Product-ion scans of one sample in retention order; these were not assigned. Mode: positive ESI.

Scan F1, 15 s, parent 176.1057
<pre>
176.106 | 829
161.084 | 95
150.055 | 448
136.084 | 70
135.079 | 1000
134.073 | 577
120.057 | 74
117.114 | 49
108.070 | 196
95.062 | 207
94.054 | 177
93.046 | 72
89.946 | 38
88.022 | 291
87.045 | 71
86.025 | 43
83.062 | 162
82.053 | 608
</pre>

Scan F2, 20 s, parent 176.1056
<pre>
176.105 | 677
161.084 | 87
153.091 | 42
150.055 | 324
135.079 | 1000
134.071 | 510
120.057 | 44
108.070 | 213
95.062 | 204
95.051 | 36
94.053 | 252
93.046 | 66
88.023 | 273
87.045 | 147
83.061 | 97
82.053 | 509
79.065 | 35
76.885 | 33
</pre>

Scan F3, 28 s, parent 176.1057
<pre>
176.106 | 851
161.084 | 65
153.092 | 47
150.057 | 265
136.085 | 52
135.079 | 1000
134.073 | 471
127.877 | 41
108.070 | 185
95.062 | 172
94.054 | 178
93.046 | 80
88.023 | 209
87.045 | 51
83.062 | 74
82.053 | 421
80.034 | 38
</pre>

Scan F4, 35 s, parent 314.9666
<pre>
292.956 | 44
291.951 | 555
274.951 | 174
273.941 | 1000
255.934 | 317
245.949 | 53
230.959 | 92
229.974 | 40
229.951 | 651
219.969 | 64
217.951 | 321
211.943 | 86
206.962 | 194
202.965 | 50
201.957 | 360
188.951 | 45
188.049 | 42
157.968 | 243
149.061 | 47
139.982 | 50
139.957 | 78
139.004 | 45
136.954 | 53
129.973 | 42
118.944 | 52
90.949 | 214
87.045 | 55
</pre>

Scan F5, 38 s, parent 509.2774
<pre>
509.277 | 1000
435.199 | 126
365.126 | 92
364.124 | 376
331.828 | 56
285.068 | 54
267.742 | 58
216.114 | 65
216.018 | 64
210.146 | 55
140.111 | 60
130.136 | 70
129.139 | 476
112.114 | 332
84.082 | 53
</pre>

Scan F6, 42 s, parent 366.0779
<pre>
326.926 | 179
282.933 | 395
204.029 | 176
203.056 | 1000
188.926 | 396
185.042 | 996
167.035 | 126
152.039 | 128
138.065 | 118
</pre>

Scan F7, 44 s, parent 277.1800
<pre>
272.925 | 10
253.883 | 19
248.995 | 36
244.991 | 15
233.028 | 43
230.985 | 43
228.022 | 12
213.925 | 19
205.005 | 57
186.994 | 59
186.113 | 13
182.980 | 12
182.015 | 12
177.009 | 21
173.101 | 104
173.083 | 19
172.097 | 1000
158.997 | 92
158.083 | 56
155.072 | 17
149.026 | 82
140.988 | 12
130.087 | 12
88.049 | 11
87.045 | 538
</pre>

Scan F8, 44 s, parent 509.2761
<pre>
509.276 | 1000
492.256 | 87
435.200 | 205
364.118 | 339
307.065 | 62
230.901 | 45
152.806 | 48
129.140 | 392
112.112 | 456
84.082 | 49
</pre>

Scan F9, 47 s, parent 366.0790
<pre>
366.078 | 1000
282.932 | 31
206.047 | 37
204.030 | 167
203.055 | 163
188.928 | 30
186.048 | 40
186.017 | 25
185.042 | 193
172.954 | 43
</pre>

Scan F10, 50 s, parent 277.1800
<pre>
261.136 | 10
253.885 | 22
215.997 | 12
213.925 | 14
211.965 | 12
205.005 | 12
197.986 | 14
186.993 | 15
173.103 | 102
173.084 | 20
172.097 | 1000
158.998 | 16
158.083 | 59
149.025 | 86
130.088 | 12
116.968 | 11
88.049 | 21
87.045 | 593
86.061 | 17
</pre>

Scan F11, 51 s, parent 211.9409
<pre>
211.940 | 728
205.930 | 188
205.005 | 145
194.048 | 194
193.933 | 642
192.002 | 39
189.009 | 45
188.925 | 447
187.918 | 62
186.994 | 83
177.010 | 282
172.954 | 55
170.917 | 223
166.050 | 275
165.040 | 92
164.034 | 1000
158.996 | 366
144.067 | 63
139.040 | 58
138.056 | 63
136.040 | 307
134.998 | 241
130.088 | 251
116.988 | 281
113.965 | 65
98.976 | 296
97.030 | 42
88.077 | 236
</pre>

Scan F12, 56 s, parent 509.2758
<pre>
509.275 | 1000
435.201 | 228
389.135 | 62
365.124 | 77
364.119 | 427
231.130 | 62
129.140 | 473
126.942 | 45
112.114 | 259
</pre>

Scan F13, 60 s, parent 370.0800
<pre>
177.056 | 100
166.050 | 922
163.041 | 324
147.046 | 1000
147.034 | 143
138.055 | 965
110.061 | 139
101.038 | 53
</pre>

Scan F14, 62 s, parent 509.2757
<pre>
509.276 | 1000
492.256 | 56
436.196 | 39
435.199 | 204
365.126 | 72
364.117 | 353
334.250 | 35
307.065 | 61
248.845 | 39
172.932 | 38
155.120 | 43
129.140 | 481
112.112 | 424
84.082 | 66
75.045 | 27
</pre>

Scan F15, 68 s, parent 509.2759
<pre>
509.275 | 1000
492.254 | 55
436.199 | 29
435.200 | 121
375.366 | 29
365.129 | 98
364.118 | 283
330.137 | 25
307.063 | 33
290.077 | 22
196.238 | 27
155.121 | 23
136.094 | 24
129.140 | 360
112.112 | 287
84.082 | 52
</pre>

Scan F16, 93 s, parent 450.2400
<pre>
434.219 | 237
433.207 | 752
421.336 | 57
397.320 | 63
329.916 | 74
217.111 | 209
173.084 | 279
156.075 | 101
155.070 | 1000
129.056 | 68
112.097 | 48
</pre>

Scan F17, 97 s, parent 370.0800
<pre>
179.036 | 23
177.057 | 308
166.052 | 354
164.035 | 36
163.039 | 546
147.046 | 1000
145.029 | 168
138.055 | 530
117.036 | 30
110.061 | 122
95.014 | 30
88.906 | 22
</pre>

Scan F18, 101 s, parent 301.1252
<pre>
301.126 | 1000
298.025 | 58
280.294 | 48
255.011 | 62
239.034 | 47
237.009 | 69
176.072 | 50
162.978 | 56
115.968 | 46
86.098 | 41
85.896 | 37
83.000 | 37
</pre>

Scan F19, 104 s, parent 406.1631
<pre>
389.186 | 77
354.303 | 39
260.119 | 71
259.111 | 1000
231.016 | 141
216.072 | 70
208.060 | 241
200.041 | 39
199.037 | 465
177.055 | 438
174.096 | 106
173.084 | 51
163.041 | 152
162.024 | 170
157.070 | 113
156.104 | 113
156.086 | 180
156.075 | 43
155.071 | 109
145.029 | 227
144.012 | 36
130.052 | 141
99.082 | 43
98.098 | 71
85.030 | 49
84.046 | 61
81.071 | 46
76.023 | 54
</pre>

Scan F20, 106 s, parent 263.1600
<pre>
218.106 | 34
173.103 | 12
173.082 | 12
172.099 | 209
163.041 | 11
159.085 | 90
158.083 | 1000
155.071 | 11
87.046 | 142
86.061 | 75
</pre>

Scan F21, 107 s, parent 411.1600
<pre>
411.162 | 1000
345.168 | 44
185.044 | 36
87.045 | 29
</pre>

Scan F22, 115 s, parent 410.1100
<pre>
410.105 | 1000
359.423 | 47
279.904 | 48
263.014 | 46
248.052 | 313
223.746 | 47
203.055 | 100
185.044 | 183
91.975 | 43
</pre>

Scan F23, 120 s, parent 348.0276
<pre>
325.017 | 171
307.007 | 156
285.990 | 136
283.989 | 78
266.983 | 45
265.975 | 340
256.997 | 80
255.990 | 611
243.978 | 48
241.002 | 44
239.999 | 525
237.983 | 173
230.998 | 65
227.998 | 69
225.983 | 45
221.989 | 142
221.969 | 40
212.988 | 175
212.004 | 188
210.990 | 60
209.985 | 1000
200.002 | 66
181.990 | 455
169.992 | 150
164.035 | 52
151.981 | 167
129.140 | 49
95.050 | 50
</pre>

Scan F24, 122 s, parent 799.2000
<pre>
494.034 | 109
427.104 | 196
427.027 | 75
426.100 | 1000
409.102 | 28
403.028 | 36
396.092 | 142
375.034 | 73
319.990 | 31
310.003 | 29
291.995 | 113
283.990 | 32
267.993 | 62
266.982 | 142
265.978 | 40
255.995 | 73
249.984 | 71
239.999 | 90
237.981 | 33
234.993 | 36
231.047 | 426
209.985 | 122
203.053 | 187
191.056 | 143
186.047 | 63
185.042 | 672
166.052 | 116
136.040 | 36
</pre>

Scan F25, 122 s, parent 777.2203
<pre>
564.134 | 12
447.349 | 26
243.072 | 38
242.066 | 236
225.059 | 118
224.055 | 947
224.035 | 58
213.061 | 42
212.055 | 349
197.064 | 77
196.060 | 592
195.048 | 105
194.045 | 1000
181.037 | 112
179.060 | 14
177.055 | 13
168.067 | 19
167.053 | 85
166.050 | 832
153.057 | 48
138.057 | 44
137.047 | 68
123.046 | 50
122.061 | 18
110.061 | 47
110.037 | 11
95.050 | 17
85.030 | 11
</pre>

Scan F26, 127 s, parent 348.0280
<pre>
325.018 | 146
307.001 | 188
285.988 | 35
283.990 | 137
266.982 | 37
265.974 | 330
264.982 | 44
256.997 | 84
255.990 | 525
243.976 | 57
241.001 | 41
239.996 | 476
237.983 | 227
230.998 | 123
227.998 | 46
225.983 | 85
221.985 | 167
212.987 | 120
212.001 | 232
210.987 | 161
209.985 | 1000
200.003 | 90
181.990 | 487
169.992 | 104
164.036 | 44
151.979 | 171
128.964 | 36
95.050 | 45
</pre>

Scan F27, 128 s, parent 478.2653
<pre>
358.993 | 36
285.010 | 170
284.981 | 33
254.100 | 533
248.988 | 115
225.010 | 38
209.083 | 113
194.080 | 43
186.115 | 32
177.055 | 805
173.103 | 38
172.196 | 31
172.097 | 1000
149.062 | 48
145.030 | 172
99.888 | 33
87.045 | 310
</pre>

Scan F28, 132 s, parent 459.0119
<pre>
423.037 | 64
420.134 | 54
375.032 | 115
304.018 | 64
266.986 | 221
265.978 | 171
257.000 | 81
255.995 | 285
255.970 | 54
249.983 | 74
239.995 | 412
237.984 | 85
230.015 | 66
225.983 | 76
224.974 | 93
224.027 | 53
212.002 | 87
209.985 | 1000
194.048 | 222
181.990 | 376
166.052 | 57
151.980 | 97
85.992 | 44
</pre>

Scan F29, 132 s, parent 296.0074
<pre>
296.008 | 322
278.000 | 125
256.023 | 204
254.028 | 38
241.005 | 46
240.023 | 41
225.225 | 36
200.032 | 90
198.036 | 30
172.098 | 43
166.051 | 32
157.009 | 29
120.983 | 135
102.972 | 255
89.061 | 51
87.045 | 62
84.960 | 1000
</pre>

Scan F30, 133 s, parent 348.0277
<pre>
325.011 | 168
307.001 | 156
285.990 | 65
283.985 | 118
266.982 | 62
265.974 | 369
256.998 | 62
255.990 | 593
241.000 | 41
239.996 | 433
237.980 | 229
230.999 | 69
230.014 | 59
227.999 | 75
225.983 | 86
221.985 | 164
212.988 | 108
212.001 | 197
210.989 | 107
209.985 | 1000
208.989 | 47
200.004 | 112
181.990 | 439
169.992 | 83
164.036 | 61
151.981 | 164
123.045 | 33
95.051 | 75
</pre>

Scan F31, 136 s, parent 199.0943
<pre>
199.094 | 341
194.946 | 125
177.959 | 157
176.975 | 143
176.016 | 100
159.971 | 53
158.964 | 340
158.004 | 82
155.977 | 133
155.026 | 118
153.958 | 273
149.986 | 39
146.961 | 793
135.945 | 313
131.976 | 56
130.088 | 36
128.951 | 1000
125.963 | 170
125.004 | 245
114.973 | 95
111.045 | 88
107.952 | 37
106.993 | 86
101.061 | 52
100.076 | 201
88.970 | 182
88.964 | 43
84.961 | 48
</pre>

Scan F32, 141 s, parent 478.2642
<pre>
433.210 | 70
240.783 | 54
210.093 | 68
209.081 | 1000
183.803 | 46
181.088 | 261
177.057 | 318
153.092 | 60
149.060 | 394
106.043 | 59
93.035 | 59
</pre>

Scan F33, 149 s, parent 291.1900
<pre>
271.844 | 16
270.044 | 67
270.018 | 15
261.038 | 76
252.033 | 16
246.958 | 19
237.029 | 25
187.116 | 145
186.112 | 1000
173.101 | 23
172.097 | 397
170.999 | 17
127.040 | 17
101.061 | 91
100.077 | 30
97.030 | 17
88.049 | 17
87.045 | 667
85.030 | 15
84.961 | 31
78.937 | 16
</pre>

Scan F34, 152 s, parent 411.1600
<pre>
411.162 | 1000
380.323 | 23
377.021 | 26
334.070 | 41
87.046 | 37
</pre>

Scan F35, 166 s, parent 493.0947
<pre>
390.994 | 14
332.089 | 19
331.081 | 145
305.059 | 14
304.053 | 212
303.050 | 1000
287.055 | 89
213.138 | 10
209.081 | 71
177.057 | 20
149.061 | 15
127.041 | 50
127.032 | 11
109.030 | 33
101.024 | 10
99.045 | 16
89.024 | 14
85.030 | 37
81.035 | 17
</pre>

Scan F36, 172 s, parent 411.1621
<pre>
411.162 | 1000
136.283 | 30
105.321 | 31
99.466 | 27
95.017 | 35
92.238 | 25
76.214 | 25
76.077 | 28
</pre>

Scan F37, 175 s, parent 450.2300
<pre>
434.217 | 219
433.207 | 832
389.188 | 70
303.052 | 54
293.176 | 40
288.064 | 166
287.060 | 75
217.110 | 224
173.083 | 203
156.075 | 68
155.070 | 1000
111.046 | 58
</pre>

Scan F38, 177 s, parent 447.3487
<pre>
440.661 | 42
439.314 | 41
317.071 | 356
303.055 | 697
287.055 | 1000
155.072 | 49
85.030 | 53
75.045 | 49
</pre>

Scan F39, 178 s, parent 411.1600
<pre>
411.162 | 1000
301.145 | 38
155.649 | 28
135.769 | 28
113.294 | 26
79.404 | 27
</pre>

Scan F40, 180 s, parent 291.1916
<pre>
187.118 | 37
186.112 | 726
173.103 | 121
172.099 | 1000
151.113 | 40
143.096 | 44
141.129 | 26
133.102 | 23
123.118 | 62
123.110 | 24
101.930 | 18
101.060 | 402
99.045 | 23
90.978 | 30
87.045 | 504
86.061 | 21
81.071 | 79
</pre>

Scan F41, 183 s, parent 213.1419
<pre>
213.142 | 1000
197.111 | 124
196.219 | 18
196.136 | 20
195.134 | 232
194.950 | 23
179.102 | 37
176.940 | 71
155.072 | 33
151.113 | 24
149.942 | 38
149.098 | 21
147.024 | 19
145.043 | 306
139.113 | 29
131.029 | 83
130.087 | 33
129.050 | 212
121.103 | 21
111.045 | 63
108.082 | 21
107.086 | 20
97.066 | 23
95.087 | 19
88.077 | 101
87.045 | 28
85.030 | 29
84.961 | 71
</pre>

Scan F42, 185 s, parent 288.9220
<pre>
267.062 | 171
255.058 | 59
248.904 | 59
220.938 | 276
210.921 | 53
202.110 | 57
192.913 | 81
186.114 | 173
172.099 | 270
152.144 | 48
143.096 | 52
123.118 | 63
111.993 | 51
90.977 | 1000
87.045 | 143
</pre>

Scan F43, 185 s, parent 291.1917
<pre>
269.060 | 23
187.118 | 46
186.115 | 693
173.103 | 113
172.097 | 1000
130.088 | 42
123.117 | 23
101.061 | 370
91.990 | 20
90.978 | 25
88.049 | 28
87.045 | 619
</pre>

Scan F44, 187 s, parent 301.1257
<pre>
301.126 | 1000
255.117 | 36
212.953 | 45
117.121 | 34
87.045 | 50
78.995 | 34
</pre>

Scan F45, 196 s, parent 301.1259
<pre>
301.126 | 1000
194.942 | 51
108.090 | 33
90.914 | 31
87.045 | 68
</pre>

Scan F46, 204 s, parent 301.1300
<pre>
301.126 | 1000
298.686 | 39
232.046 | 37
194.942 | 86
172.099 | 46
145.994 | 35
128.996 | 34
87.045 | 56
83.920 | 41
</pre>

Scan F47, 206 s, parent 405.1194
<pre>
405.117 | 610
389.179 | 166
340.407 | 28
333.090 | 33
332.085 | 289
331.081 | 1000
316.060 | 54
315.049 | 186
292.803 | 28
270.055 | 88
217.109 | 34
202.111 | 28
173.083 | 45
158.960 | 24
155.072 | 142
126.946 | 22
87.045 | 35
</pre>

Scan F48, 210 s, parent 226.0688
<pre>
202.974 | 26
186.957 | 58
181.953 | 133
181.124 | 30
177.044 | 24
163.943 | 195
163.004 | 40
162.009 | 76
161.970 | 25
159.087 | 108
158.966 | 43
158.081 | 1000
146.962 | 57
128.952 | 32
123.947 | 23
121.102 | 24
113.965 | 21
112.076 | 19
111.045 | 30
95.087 | 38
93.071 | 40
90.977 | 688
87.046 | 26
86.061 | 47
85.066 | 32
85.030 | 28
84.961 | 44
</pre>

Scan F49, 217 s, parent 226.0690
<pre>
226.071 | 24
209.156 | 54
186.959 | 70
181.953 | 76
181.124 | 40
179.108 | 34
163.941 | 185
163.114 | 23
163.005 | 73
162.009 | 38
161.971 | 68
159.087 | 77
158.965 | 26
158.081 | 1000
146.963 | 25
135.118 | 19
128.952 | 49
107.086 | 25
99.045 | 26
95.087 | 23
93.071 | 20
90.977 | 659
86.061 | 56
85.029 | 19
84.961 | 69
83.087 | 34
83.050 | 21
81.071 | 23
</pre>

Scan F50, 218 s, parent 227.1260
<pre>
227.129 | 333
209.157 | 66
186.958 | 71
181.953 | 154
181.124 | 46
163.940 | 286
159.087 | 182
158.966 | 46
158.081 | 555
147.118 | 31
146.963 | 71
135.947 | 39
128.952 | 180
123.947 | 39
121.102 | 61
111.046 | 33
109.067 | 34
107.050 | 38
96.991 | 35
90.977 | 1000
87.045 | 34
86.061 | 38
84.961 | 46
83.087 | 34
81.071 | 41
</pre>

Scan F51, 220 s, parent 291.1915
<pre>
269.060 | 47
260.137 | 30
223.879 | 28
211.134 | 30
187.118 | 48
186.112 | 757
173.102 | 103
172.097 | 1000
135.082 | 28
101.061 | 382
95.087 | 28
90.984 | 34
90.978 | 31
87.045 | 575
81.071 | 34
</pre>

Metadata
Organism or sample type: Zea mays
MS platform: Q-Exactive
Run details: method: Q-Exactive LC-MS/MS
Title: 3D-Maize I
MassIVE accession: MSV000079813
